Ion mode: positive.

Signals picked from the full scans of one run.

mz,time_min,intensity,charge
475.173,0.98,2.3e1,-
227.021,0.99,4.8e1,-
279.038,0.99,3.8e1,-
519.013,1.00,3.9e1,-
519.005,1.01,4.4e1,-
455.018,1.01,2.7e1,-
806.205,1.01,1.4e1,-
247.049,1.01,6.0e1,-
593.013,1.01,1.6e1,-
463.073,1.02,3.2e1,-
165.058,1.03,2.8e1,-
497.016,1.03,1.5e1,-
499.120,1.04,2.7e1,-
776.107,1.04,2.0e1,-
509.030,1.04,1.9e1,-
912.052,1.04,1.5e1,-
738.169,1.06,3.7e1,-
396.043,1.07,4.1e1,-
127.039,1.07,3.6e1,-
275.995,1.07,3.4e1,-
325.115,1.07,2.4e1,-
116.036,1.07,1.3e1,-
157.017,1.07,3.2e1,-
105.112,1.07,1.5e1,-
495.018,1.08,4.4e1,-
115.040,1.09,2.2e1,-
102.093,1.09,1.4e1,-
175.122,1.11,1.5e1,-
113.967,1.11,1.4e1,-
489.208,1.12,1.7e1,-
517.022,1.12,3.0e1,-
115.044,1.12,2.7e1,-
531.087,1.12,2.2e1,-
123.048,1.15,4.1e1,-
145.051,1.15,2.0e1,-
455.106,1.16,1.5e1,-
157.020,1.17,4.0e1,-
543.135,1.17,2.3e1,-
476.164,1.18,1.2e1,-
215.028,1.18,1.4e1,-
116.072,1.19,1.2e1,-
189.041,1.21,2.9e1,-
490.190,1.21,1.5e1,-
363.006,1.23,4.8e1,-
147.078,1.23,4.4e1,-
277.117,1.23,2.4e1,-
452.998,1.23,1.6e1,-
161.051,1.25,1.2e1,-
428.055,1.25,1.1e1,-
365.108,1.26,2.8e1,-
134.046,1.26,1.5e1,-
261.045,1.26,1.3e1,-
247.048,1.27,3.0e1,-
113.965,1.29,2.1e1,-
495.025,1.29,2.1e1,-
257.568,1.29,2.6e1,-
392.978,1.29,1.3e1,-
460.211,1.32,4.5e1,-
338.115,1.32,2.8e1,-
503.217,1.32,2.4e1,-
136.064,1.33,6.2e1,-
115.043,1.33,3.6e1,-
189.045,1.34,3.5e1,-
451.051,1.34,3.1e1,-
437.994,1.35,1.7e1,-
165.058,1.36,5.3e1,-
143.041,1.36,2.6e1,-
141.961,1.37,3.3e1,-
275.997,1.37,1.2e1,-
113.968,1.38,1.7e1,-
189.040,1.39,3.6e1,-
201.966,1.40,1.5e1,-
104.055,1.41,3.9e1,-
435.000,1.42,1.2e1,-
453.007,1.44,2.7e1,-
320.152,1.44,1.1e1,-
308.100,1.45,3.4e1,-
102.058,1.45,1.1e1,-
118.088,1.46,1.5e1,-
454.986,1.47,1.3e1,-
601.068,1.47,1.2e1,-
428.033,1.47,1.2e1,-
462.990,1.48,6.4e1,-
664.130,1.48,1.7e1,-
123.007,1.48,1.6e1,-
141.020,1.49,5.9e1,-
405.992,1.49,4.8e1,-
227.021,1.50,5.0e1,-
419.042,1.50,1.6e1,-
165.061,1.51,5.7e1,-
189.127,1.51,3.8e1,-
487.030,1.51,1.2e1,-
147.033,1.51,6.0e1,-
391.984,1.51,3.8e1,-
431.944,1.51,1.4e1,-
394.997,1.52,4.3e1,-
175.026,1.52,4.3e1,-
407.041,1.52,3.5e1,-
426.007,1.52,1.8e1,-
364.076,1.52,1.3e1,-
